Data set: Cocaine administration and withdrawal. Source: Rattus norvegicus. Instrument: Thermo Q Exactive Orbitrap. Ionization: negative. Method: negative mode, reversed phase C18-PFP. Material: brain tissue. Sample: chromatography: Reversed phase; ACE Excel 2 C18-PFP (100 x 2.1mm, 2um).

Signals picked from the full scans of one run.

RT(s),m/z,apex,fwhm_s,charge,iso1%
32,380.1,2.1e4,2,1,16
32,339.0,1.1e4,2,-,-
32,291.1,7.1e3,2,1,26
32,340.1,1.7e4,2,-,-
33,205.1,2.5e4,2,1,9
33,191.0,1.9e4,2,1,10
33,298.1,1.6e4,2,-,-
33,167.0,1.4e4,2,1,10
33,304.1,1.2e4,2,-,-
33,400.9,1.0e4,2,-,-
33,418.9,9.0e3,2,1,11
33,290.1,8.0e3,4,-,-
33,241.1,6.4e3,3,-,-
33,404.2,6.3e3,3,-,-
33,579.1,2.4e4,3,1,21
33,185.1,2.3e4,3,-,-
33,127.1,7.5e3,2,-,-
33,445.0,5.9e3,2,-,-
35,231.0,1.3e4,4,-,-
35,372.0,9.8e3,2,-,-
35,387.0,3.6e4,3,-,-
35,99.0,3.6e4,3,-,-
35,560.0,3.2e4,2,-,-
35,129.1,3.2e4,3,-,-
35,289.1,3.1e4,4,-,-
35,562.4,1.9e4,1,-,-
35,593.8,1.7e4,2,-,-
35,89.1,1.6e4,2,-,-
35,461.0,1.5e4,2,-,-
35,153.0,1.1e4,3,-,-
35,327.0,8.0e3,2,-,-
35,139.0,7.3e3,3,-,-
35,422.1,5.7e3,3,-,-
36,569.6,2.9e4,2,-,-
36,175.1,2.4e4,3,-,-
36,161.1,2.4e4,2,-,-
36,229.0,2.3e4,2,-,-
36,199.1,1.8e4,3,-,-
36,601.0,1.7e4,2,1,39
36,507.8,1.2e4,1,-,-
36,103.0,1.2e4,3,-,-
36,130.1,1.1e4,2,-,-
36,155.1,1.0e4,3,-,-
36,626.4,9.0e3,2,-,-
36,715.8,3.6e4,1,-,-
36,574.8,3.5e4,3,-,-
36,770.8,3.0e4,6,-,-
36,504.9,2.9e4,2,-,-
36,813.7,2.6e4,3,-,-
36,355.9,2.5e4,2,-,-
36,476.9,2.5e4,2,-,-
36,911.7,2.3e4,2,-,-
36,550.0,2.2e4,7,-,-
36,592.9,2.1e4,2,-,-
36,953.8,2.0e4,3,-,-
36,312.1,1.9e4,2,-,-
36,671.7,1.8e4,2,-,-
36,679.9,1.7e4,5,-,-
36,426.0,1.6e4,2,-,-
36,690.7,1.2e4,4,-,-
36,691.7,1.1e4,2,-,-
36,313.0,1.1e4,1,-,-
36,772.9,1.0e4,3,-,-
36,214.5,9.2e3,3,-,-
36,930.5,8.3e3,3,-,-
36,531.1,7.4e3,3,-,-
36,811.8,7.1e3,2,-,-
36,957.9,7.0e3,3,-,-
36,552.0,6.3e3,3,-,-
36,698.8,5.8e3,3,-,-
36,319.1,5.7e3,3,-,-
36,378.9,3.5e4,2,-,-
36,241.2,3.5e4,2,-,-
36,701.8,3.2e4,5,-,-
36,581.9,2.9e4,6,-,-
36,941.8,2.9e4,2,-,-
36,758.9,2.8e4,2,-,-
36,940.8,2.7e4,1,-,-
36,637.7,2.3e4,1,-,-
36,820.9,2.1e4,6,-,-
36,895.8,2.0e4,2,-,-
36,819.8,1.4e4,2,-,-
36,483.0,1.3e4,2,-,-
36,756.9,1.1e4,3,-,-
36,852.8,1.1e4,2,-,-
36,943.9,1.0e4,2,-,-
36,993.8,9.8e3,2,-,-
36,848.8,9.2e3,1,-,-
36,955.8,8.9e3,2,-,-
36,186.2,7.4e3,2,-,-
37,750.8,3.5e4,2,-,-
37,970.9,3.5e4,2,-,-
37,976.9,3.5e4,2,-,-
37,609.8,3.3e4,2,-,-
37,228.0,2.9e4,4,-,-
37,938.7,2.8e4,4,-,-
37,764.9,2.6e4,2,-,-
37,623.9,2.3e4,3,-,-
37,193.0,2.3e4,2,-,-
37,792.9,2.2e4,2,-,-
37,148.1,1.9e4,3,-,-
37,787.0,1.8e4,4,-,-
37,841.0,1.8e4,2,-,-
37,982.9,1.8e4,2,-,-
37,982.1,1.8e4,2,-,-
37,702.0,1.8e4,3,-,-
37,666.9,1.6e4,3,-,-
37,961.8,1.5e4,2,-,-
37,253.3,1.4e4,2,-,-
37,127.0,1.1e4,2,-,-
37,462.2,1.0e4,3,-,-
37,173.0,8.8e3,3,-,-
37,819.0,8.3e3,2,-,-
37,882.9,7.2e3,2,-,-
37,169.1,7.0e3,6,-,-
37,825.5,6.8e3,4,-,-
37,483.8,3.8e4,2,-,-
37,542.0,3.3e4,4,-,-
37,478.0,2.6e4,2,-,-
37,730.9,2.4e4,2,-,-
37,829.7,2.3e4,2,-,-
37,845.6,2.3e4,4,-,-
37,160.1,2.0e4,2,-,-
37,797.8,2.0e4,3,-,-
37,913.8,1.8e4,2,-,-
37,295.0,1.8e4,4,-,-
37,337.1,1.5e4,2,-,-
37,176.0,1.4e4,2,-,-
37,232.0,1.3e4,4,-,-
37,403.0,1.3e4,2,-,-
37,980.5,1.3e4,3,-,-
37,716.8,1.2e4,2,-,-
37,448.0,3.6e4,2,-,-
37,725.0,3.0e4,5,-,-
37,839.7,1.7e4,3,-,-
37,827.7,9.6e3,3,-,-
38,309.0,2.9e4,5,-,-
38,315.0,2.4e4,2,-,-
38,644.0,2.9e4,3,1,63
38,971.7,2.8e4,3,-,-
38,458.0,2.6e4,3,-,-
38,872.5,2.5e4,2,-,-
38,293.0,2.4e4,2,-,-
38,413.1,2.4e4,5,-,-
38,428.9,2.3e4,2,-,-
38,631.0,2.2e4,5,-,-
38,230.0,2.1e4,5,-,-
38,649.9,2.0e4,2,-,-
38,250.1,2.0e4,5,-,-
38,512.9,1.9e4,2,-,-
38,453.9,1.9e4,4,-,-
38,491.9,1.8e4,4,-,-
38,508.0,1.8e4,4,-,-
38,533.9,1.7e4,1,-,-
38,838.2,1.6e4,6,-,-
38,683.0,1.6e4,3,-,-
38,339.1,1.6e4,6,-,-
38,490.8,1.5e4,5,-,-
39,822.5,3.5e4,2,-,-
39,377.1,3.4e4,2,-,-
39,916.0,3.3e4,2,-,-
39,535.1,3.1e4,4,-,-
39,413.8,3.1e4,2,-,-
39,871.9,3.0e4,4,-,-
39,932.8,3.0e4,3,-,-
39,329.9,2.9e4,4,-,-
39,451.0,2.9e4,3,-,-
39,892.0,2.8e4,3,-,-
39,320.0,2.8e4,2,-,-
39,824.7,2.8e4,3,-,-
39,775.1,2.7e4,3,-,-
39,682.4,2.7e4,4,-,-
39,798.9,2.7e4,6,-,-
39,636.9,2.7e4,2,-,-
39,776.5,2.6e4,4,-,-
39,429.8,2.6e4,3,-,-
39,992.7,2.6e4,2,-,-
39,313.1,2.6e4,3,-,-
39,965.1,2.5e4,4,1,85
39,545.8,2.5e4,2,-,-
39,981.4,2.5e4,3,-,-
39,868.7,2.5e4,2,1,71
39,863.6,2.4e4,3,-,-
39,841.3,2.4e4,3,1,62
39,779.8,2.4e4,4,-,-
39,641.0,2.4e4,3,-,-
39,407.9,2.3e4,3,-,-
39,498.9,2.3e4,3,-,-
39,563.9,2.3e4,4,-,-
39,163.2,2.3e4,3,-,-
39,789.9,2.3e4,3,-,-
39,819.3,2.3e4,4,-,-
39,575.9,2.3e4,2,-,-
39,561.0,2.3e4,6,-,-
39,542.7,2.3e4,5,-,-
39,488.8,2.3e4,2,-,-
39,652.0,2.2e4,5,-,-
39,960.1,2.2e4,2,1,59
39,857.9,2.1e4,5,-,-
39,504.9,2.1e4,2,-,-
39,419.9,2.1e4,2,-,-
39,635.8,2.1e4,3,-,-
39,743.9,2.1e4,3,-,-
39,701.0,2.1e4,3,-,-
39,741.7,2.1e4,4,-,-
39,918.9,2.1e4,4,-,-
39,526.8,2.0e4,5,-,-
39,555.8,2.0e4,4,-,-
39,737.9,2.0e4,2,-,-
39,675.1,2.0e4,4,-,-
39,589.0,1.9e4,4,-,-
39,686.7,1.9e4,3,-,-
39,977.9,1.9e4,5,-,-
39,620.9,1.9e4,2,-,-
39,657.9,1.9e4,4,-,-
39,516.9,1.9e4,2,-,-
39,890.9,1.9e4,4,-,-
39,498.0,1.9e4,3,-,-
39,328.2,1.9e4,6,-,-
39,772.1,1.8e4,4,-,-
39,614.8,1.8e4,4,-,-
39,722.6,1.8e4,3,-,-
39,504.0,1.7e4,5,-,-
39,680.9,1.7e4,5,-,-
39,501.0,1.7e4,4,-,-
39,880.0,1.7e4,4,-,-
39,571.1,1.7e4,5,-,-
39,272.0,1.6e4,4,-,-
39,596.7,1.6e4,3,-,-
39,794.9,1.5e4,5,-,-
39,530.8,1.5e4,2,-,-
39,511.9,1.5e4,5,-,-
39,500.0,1.4e4,4,-,-
39,760.7,1.4e4,5,-,-
39,599.9,1.3e4,4,-,-
39,273.0,1.3e4,4,-,-
39,878.9,1.3e4,3,-,-
39,759.9,1.2e4,3,-,-
39,782.2,3.2e4,2,-,-
39,866.4,3.1e4,3,-,-
39,769.9,3.0e4,4,1,56
39,986.9,3.0e4,4,-,-
39,442.0,2.9e4,3,-,-
39,842.9,2.9e4,6,-,-
39,201.1,2.9e4,5,-,-
39,651.2,2.8e4,3,-,-
39,673.0,2.8e4,4,-,-
39,936.8,2.8e4,3,-,-
39,551.0,2.8e4,4,-,-
39,482.4,2.7e4,2,-,-
39,899.8,2.5e4,2,-,-
39,544.9,2.5e4,4,-,-
39,407.1,2.5e4,4,-,-
39,459.0,2.5e4,2,-,-
39,507.0,2.5e4,4,-,-
39,474.9,2.5e4,3,-,-
39,665.8,2.4e4,3,-,-
39,626.1,2.3e4,3,-,-
39,956.9,2.3e4,3,-,-
39,803.9,2.3e4,2,-,-
39,540.0,2.3e4,3,-,-
39,773.5,2.3e4,2,-,-
39,873.6,2.3e4,5,-,-
39,778.8,2.2e4,2,-,-
39,612.0,2.2e4,4,-,-
39,919.9,2.1e4,5,-,-
39,467.0,2.1e4,3,-,-
39,532.0,2.1e4,3,-,-
39,673.8,2.1e4,4,-,-
39,762.0,2.0e4,3,-,-
39,768.1,2.0e4,2,-,-
39,715.9,2.0e4,5,-,-
39,884.1,1.9e4,2,-,-
39,985.9,1.9e4,3,-,-
39,384.0,1.9e4,4,-,-
39,670.9,1.8e4,3,-,-
39,974.6,1.8e4,5,-,-
39,582.8,1.8e4,4,-,-
39,414.7,1.8e4,2,-,-
39,915.0,1.8e4,3,-,-
39,723.8,1.8e4,3,-,-
39,907.9,1.8e4,5,-,-
39,870.9,1.7e4,5,-,-
39,495.0,1.6e4,5,-,-
39,815.9,1.6e4,2,1,63
39,586.0,1.5e4,2,-,-
39,765.9,1.5e4,4,-,-
39,558.0,1.5e4,4,-,-
39,958.4,1.4e4,5,-,-
39,761.1,1.2e4,4,-,-
39,275.0,3.6e4,3,-,-
39,865.0,3.3e4,3,-,-
39,383.0,3.2e4,3,-,-
39,423.0,2.8e4,4,-,-
39,438.9,2.7e4,3,-,-
39,416.0,2.7e4,4,-,-
39,645.4,2.7e4,3,-,-
39,587.9,2.7e4,3,-,-
39,618.9,2.6e4,3,-,-
39,847.1,2.6e4,3,-,-
39,310.0,2.6e4,4,-,-
39,578.0,2.4e4,3,-,-
39,873.9,2.3e4,4,-,-
39,884.7,2.3e4,3,-,-
39,450.0,2.3e4,4,-,-
39,431.9,2.3e4,3,-,-
39,212.0,2.2e4,2,-,-
39,975.3,2.2e4,3,-,-
39,492.8,2.2e4,3,-,-
39,580.1,2.1e4,3,-,-
39,719.0,2.1e4,2,-,-
39,807.0,2.0e4,6,-,-
39,939.5,1.9e4,3,-,-
39,949.9,1.9e4,2,-,-
39,906.5,1.9e4,4,-,-
39,620.0,1.8e4,4,-,-
39,638.8,1.7e4,4,-,-
39,861.7,1.7e4,4,-,-
39,969.9,1.6e4,4,-,-
39,456.9,1.6e4,4,-,-
39,862.7,1.6e4,7,-,-
39,641.9,1.6e4,4,-,-
39,539.1,1.6e4,3,-,-
39,818.6,1.6e4,4,-,-
39,750.2,1.5e4,6,-,-
39,962.0,1.5e4,2,-,-
39,791.7,1.5e4,3,-,-
39,585.0,1.5e4,5,-,-
39,903.4,1.5e4,4,-,-
39,444.0,1.5e4,3,-,-
39,912.1,1.4e4,2,-,-
39,740.6,1.4e4,6,-,-
40,130.0,3.7e4,3,-,-
40,321.0,3.1e4,3,-,-
40,796.7,3.0e4,1,-,-
40,317.1,3.0e4,4,-,-
40,400.1,3.0e4,3,-,-
40,371.1,2.9e4,3,-,-
40,622.9,2.6e4,4,-,-
40,434.0,2.5e4,3,-,-
40,780.9,2.4e4,4,-,-
40,347.9,2.4e4,3,-,-
40,852.8,2.4e4,3,-,-
40,700.1,2.4e4,2,-,-
40,678.7,2.3e4,2,-,-
40,697.8,2.2e4,4,-,-
40,422.0,2.2e4,2,-,-
40,828.6,2.2e4,3,-,-
40,827.1,2.2e4,3,-,-
40,949.4,2.1e4,3,-,-
40,727.7,2.1e4,4,-,-
40,115.1,2.0e4,4,-,-
40,849.7,1.9e4,5,-,-
40,525.8,1.9e4,5,-,-
40,599.1,1.9e4,3,-,-
40,952.4,1.8e4,2,-,-
40,939.8,1.8e4,6,-,-
40,207.1,1.7e4,4,-,-
40,528.0,1.7e4,4,-,-
40,996.8,1.6e4,2,-,-
40,696.9,1.6e4,4,-,-
40,576.8,1.6e4,3,-,-
40,748.9,1.6e4,5,-,-
40,239.0,1.5e4,3,-,-
40,602.9,1.5e4,4,-,-
40,455.9,1.4e4,8,-,-
40,625.0,1.4e4,5,-,-
40,785.9,1.3e4,6,-,-
40,285.0,3.8e4,2,-,-
40,331.1,3.4e4,3,-,-
40,411.1,3.3e4,4,-,-
40,222.1,3.1e4,4,-,-
40,277.1,3.1e4,2,-,-
40,116.1,2.9e4,3,-,-
40,364.1,2.9e4,3,-,-
40,103.1,2.6e4,3,-,-
40,751.7,2.6e4,2,-,-
40,231.2,2.6e4,2,-,-
40,809.9,2.4e4,3,-,-
40,443.0,2.4e4,4,-,-
40,219.0,2.3e4,4,-,-
40,435.0,2.3e4,4,-,-
40,742.8,2.2e4,4,-,-
40,202.9,2.0e4,3,-,-
40,559.9,2.0e4,4,-,-
40,711.0,2.0e4,5,-,-
40,217.0,1.9e4,1,-,-
40,370.0,1.9e4,3,-,-
40,946.9,1.8e4,4,-,-
40,159.1,1.7e4,6,-,-
40,731.7,1.7e4,6,-,-
40,596.3,1.6e4,6,-,-
40,583.6,1.6e4,3,-,-
40,999.7,1.6e4,3,-,-
40,148.1,1.5e4,2,-,-
40,903.9,1.5e4,2,-,-
40,278.2,1.5e4,3,-,-
40,827.7,1.4e4,2,-,-
40,733.7,1.3e4,4,-,-
40,592.9,1.2e4,2,-,-
